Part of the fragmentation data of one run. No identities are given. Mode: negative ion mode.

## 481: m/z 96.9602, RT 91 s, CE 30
78.9592 62
79.9574 5
96.9602 100

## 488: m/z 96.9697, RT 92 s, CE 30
78.9592 100
79.9575 6
96.9693 17

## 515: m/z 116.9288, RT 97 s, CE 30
57.7496 91
83.4142 100
97.4378 100

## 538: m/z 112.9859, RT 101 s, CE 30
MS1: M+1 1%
51.1570 90
53.7432 89
68.7709 84
72.0811 98
82.7290 100

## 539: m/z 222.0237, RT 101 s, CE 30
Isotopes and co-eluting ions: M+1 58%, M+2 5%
79.9577 4
119.0503 1
120.9966 5
121.1406 1
135.0123 6
158.0615 4
162.0572 1
176.0356 7
178.0515 3
222.0236 100

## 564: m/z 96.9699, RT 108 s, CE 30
78.9592 100
96.9694 16

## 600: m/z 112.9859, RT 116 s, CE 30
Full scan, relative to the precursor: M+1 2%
52.9629 74
54.8527 100
97.4394 99

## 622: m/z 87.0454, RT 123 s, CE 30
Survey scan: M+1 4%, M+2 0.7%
50.8954 19
54.0311 20
87.0452 100

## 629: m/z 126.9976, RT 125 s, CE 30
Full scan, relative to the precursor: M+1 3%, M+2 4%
53.2654 100
57.9435 99
102.2016 88

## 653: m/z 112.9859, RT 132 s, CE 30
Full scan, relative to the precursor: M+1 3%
71.7198 98
80.4348 100
97.4384 89

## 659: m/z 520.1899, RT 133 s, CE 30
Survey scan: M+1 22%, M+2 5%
61.9885 100

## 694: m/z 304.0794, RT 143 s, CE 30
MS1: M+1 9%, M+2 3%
61.9885 100
68.5445 8

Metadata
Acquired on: Thermo Scientific Q Exactive Plus
